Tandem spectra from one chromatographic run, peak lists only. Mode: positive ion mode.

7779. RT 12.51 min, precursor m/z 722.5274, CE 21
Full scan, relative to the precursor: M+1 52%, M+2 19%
m/z | Intensität
:--- | :---
190.9682 | 18
234.7874 | 16
330.6996 | 17
340.2293 | 19
343.1954 | 16
398.8622 | 15
460.5151 | 19
496.2686 | 24
515.1608 | 17
551.3268 | 24
552.3304 | 91
608.3934 | 100
664.4557 | 75

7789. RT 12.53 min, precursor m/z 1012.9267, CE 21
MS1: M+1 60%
m/z | Intensität
:--- | :---
109.9401 | 6
154.8708 | 7
190.9621 | 7
226.8805 | 6
475.7145 | 6
850.1411 | 7
1012.9265 | 100

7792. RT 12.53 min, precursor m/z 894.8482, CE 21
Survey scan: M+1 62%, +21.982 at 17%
m/z | Intensität
:--- | :---
130.5236 | 1
143.7865 | 1
214.6098 | 1
398.7806 | 1
894.8484 | 100

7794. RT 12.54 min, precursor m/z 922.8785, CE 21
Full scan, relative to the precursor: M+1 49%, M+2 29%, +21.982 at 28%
m/z | Intensität
:--- | :---
134.8521 | 3
202.0897 | 6
640.7045 | 3
707.2820 | 3
848.5096 | 4
922.8826 | 100

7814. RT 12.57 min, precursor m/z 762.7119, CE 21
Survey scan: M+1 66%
m/z | Intensität
:--- | :---
79.9425 | 23
98.9055 | 22
102.1276 | 35
130.9857 | 21
181.8387 | 26
182.8075 | 25
183.0657 | 26
184.0735 | 41
202.1024 | 24
258.0452 | 24
354.8956 | 24
371.9965 | 26
383.6554 | 22
461.8672 | 24
577.5191 | 40
762.7123 | 100

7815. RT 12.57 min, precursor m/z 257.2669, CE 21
m/z | Intensität
:--- | :---
88.8624 | 1
91.8709 | 1
194.0095 | 1
195.0120 | 3
196.0049 | 1
196.1992 | 1
244.2047 | 1
257.2668 | 100

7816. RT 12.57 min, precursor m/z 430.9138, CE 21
m/z | Intensität
:--- | :---
60.0808 | 7
64.9775 | 12
92.9877 | 4
98.9844 | 4
99.8849 | 4
113.0790 | 4
158.9641 | 100
360.8909 | 3
430.9148 | 16

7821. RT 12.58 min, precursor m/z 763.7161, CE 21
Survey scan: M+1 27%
m/z | Intensität
:--- | :---
102.1277 | 100
174.9029 | 1
198.9451 | 1
263.2971 | 1
320.0906 | 1
345.0189 | 1
427.6599 | 1
639.5294 | 1
663.4539 | 1
763.7161 | 5

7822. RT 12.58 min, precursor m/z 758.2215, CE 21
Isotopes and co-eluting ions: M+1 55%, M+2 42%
m/z | Intensität
:--- | :---
81.0394 | 3
149.0450 | 10
158.8028 | 3
184.0733 | 10
221.0844 | 8
225.0435 | 5
236.8292 | 3
239.0952 | 6
281.0509 | 15
299.0619 | 26
341.0177 | 8
355.0698 | 12
359.0279 | 16
415.0376 | 13
429.0889 | 17
503.1060 | 12
579.2798 | 3
758.2212 | 100

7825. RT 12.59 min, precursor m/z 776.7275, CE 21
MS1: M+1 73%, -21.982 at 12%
m/z | Intensität
:--- | :---
86.9174 | 81
178.8516 | 90
195.8198 | 93
238.7757 | 100
396.4338 | 96
448.9496 | 92
642.2737 | 91
700.2729 | 95

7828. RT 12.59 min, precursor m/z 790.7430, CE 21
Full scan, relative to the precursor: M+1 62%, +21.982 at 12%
m/z | Intensität
:--- | :---
88.1120 | 100
168.1971 | 6
189.0074 | 7
243.2750 | 6
288.8444 | 7
501.2542 | 6
586.0477 | 6
605.5506 | 67
606.5515 | 13

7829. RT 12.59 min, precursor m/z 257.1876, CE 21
m/z | Intensität
:--- | :---
86.8805 | 1
95.0031 | 1
116.1094 | 1
195.0128 | 2
196.0051 | 2
203.0859 | 5
257.1874 | 100

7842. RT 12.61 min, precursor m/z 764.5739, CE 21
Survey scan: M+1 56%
m/z | Intensität
:--- | :---
102.1277 | 100
551.3275 | 1
663.4537 | 1
764.5744 | 37

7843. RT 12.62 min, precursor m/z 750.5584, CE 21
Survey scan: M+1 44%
m/z | Intensität
:--- | :---
88.1120 | 100
551.3287 | 1
607.3896 | 1
663.4530 | 1
750.5582 | 51

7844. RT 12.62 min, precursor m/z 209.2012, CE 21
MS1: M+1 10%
m/z | Intensität
:--- | :---
149.0233 | 5
167.0340 | 1
209.2011 | 100

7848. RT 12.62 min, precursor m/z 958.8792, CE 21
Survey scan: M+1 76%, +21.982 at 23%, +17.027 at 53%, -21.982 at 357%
m/z | Intensität
:--- | :---
109.0093 | 12
111.9901 | 14
445.4135 | 11
762.1271 | 12
958.8871 | 100

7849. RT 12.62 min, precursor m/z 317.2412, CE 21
m/z | Intensität
:--- | :---
80.9144 | 10
102.1276 | 100
123.9244 | 9
132.1436 | 9

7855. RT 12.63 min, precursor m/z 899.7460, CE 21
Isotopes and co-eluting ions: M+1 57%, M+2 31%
m/z | Intensität
:--- | :---
101.8470 | 2
107.5085 | 1
114.4382 | 2
160.3283 | 2
184.0732 | 2
186.2023 | 1
899.7458 | 100

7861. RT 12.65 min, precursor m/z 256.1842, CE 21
m/z | Intensität
:--- | :---
125.1075 | 1
157.0793 | 1
194.0091 | 5
256.1840 | 100

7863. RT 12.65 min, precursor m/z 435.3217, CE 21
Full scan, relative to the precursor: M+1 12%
m/z | Intensität
:--- | :---
109.8931 | 32
185.9599 | 36
232.1405 | 34
435.3251 | 100

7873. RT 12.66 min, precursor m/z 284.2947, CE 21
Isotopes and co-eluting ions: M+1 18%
m/z | Intensität
:--- | :---
80.9478 | 1
284.2945 | 100

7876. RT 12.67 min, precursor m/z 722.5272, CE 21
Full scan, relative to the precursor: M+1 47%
m/z | Intensität
:--- | :---
95.0156 | 2
152.1306 | 2
170.1844 | 3
215.9680 | 2
312.7385 | 2
381.6955 | 2
390.9163 | 2
433.1337 | 2
495.2651 | 7
547.4571 | 2
551.3278 | 22
597.5866 | 3
607.3899 | 31
663.4523 | 26
719.9818 | 3
722.5266 | 100

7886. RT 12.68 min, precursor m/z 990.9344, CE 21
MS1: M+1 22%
m/z | Intensität
:--- | :---
132.9380 | 4
168.1071 | 4
178.9375 | 4
181.1798 | 4
206.0922 | 4
256.9301 | 4
826.7219 | 4
874.5995 | 4
977.9411 | 4
990.9334 | 100

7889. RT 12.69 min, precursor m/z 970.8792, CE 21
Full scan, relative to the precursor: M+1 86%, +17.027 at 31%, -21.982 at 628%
m/z | Intensität
:--- | :---
165.0167 | 6
188.9152 | 5
400.7686 | 5
410.6635 | 5
438.7292 | 4
617.5812 | 5
970.8796 | 100

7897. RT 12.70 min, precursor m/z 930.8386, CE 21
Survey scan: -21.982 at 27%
m/z | Intensität
:--- | :---
124.8932 | 8
136.1062 | 8
143.0503 | 9
149.0007 | 8
167.9007 | 8
201.9597 | 8
228.1836 | 9
232.2917 | 8
234.2335 | 7
293.2859 | 8
524.9356 | 8
603.5338 | 26
604.5389 | 49
607.5647 | 11
631.5620 | 37
632.5681 | 100
686.4825 | 9

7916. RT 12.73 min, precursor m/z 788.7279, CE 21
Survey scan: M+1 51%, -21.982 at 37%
m/z | Intensität
:--- | :---
90.0866 | 12
96.9548 | 10
135.8808 | 9
141.9016 | 10
184.0734 | 100
214.8948 | 10
265.9312 | 10
603.5359 | 13
788.7274 | 33

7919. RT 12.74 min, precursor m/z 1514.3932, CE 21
m/z | Intensität
:--- | :---
204.2079 | 77
304.2577 | 90
359.0585 | 76
408.3120 | 91
534.5666 | 100
664.3942 | 79
1007.2067 | 96
1139.3763 | 82

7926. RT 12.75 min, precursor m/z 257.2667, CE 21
m/z | Intensität
:--- | :---
53.0826 | 1
71.9921 | 1
179.9167 | 1
194.9505 | 1
195.0126 | 2
196.0053 | 1
257.2668 | 100

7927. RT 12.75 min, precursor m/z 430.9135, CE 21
m/z | Intensität
:--- | :---
60.0809 | 11
64.9775 | 13
98.9843 | 4
120.8371 | 4
158.9641 | 100
179.0783 | 3
203.0479 | 4
212.8466 | 3
268.8755 | 4
287.2304 | 3
311.2945 | 5
430.9154 | 21

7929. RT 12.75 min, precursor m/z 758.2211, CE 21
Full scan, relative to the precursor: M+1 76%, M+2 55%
m/z | Intensität
:--- | :---
93.9733 | 3
102.8530 | 3
115.9720 | 3
149.0448 | 10
184.0733 | 12
203.0856 | 19
221.0842 | 6
225.0430 | 4
239.0952 | 5
271.8442 | 3
281.0513 | 13
299.0617 | 28
341.0175 | 9
355.0695 | 11
359.0292 | 12
415.0362 | 14
423.6646 | 4
429.0888 | 12
503.1070 | 10
513.1409 | 3
758.2213 | 100

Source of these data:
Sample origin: Homo sapiens; human cytomegalovirus
Instrument: Thermo Orbitrap Exploris 240
Time: 72 hours post infection
Strain: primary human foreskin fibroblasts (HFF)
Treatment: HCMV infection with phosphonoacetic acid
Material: cultured primary fibroblast cells
Method: positive mode, reversed phase C18
Dose: 100 ug/mL
Title: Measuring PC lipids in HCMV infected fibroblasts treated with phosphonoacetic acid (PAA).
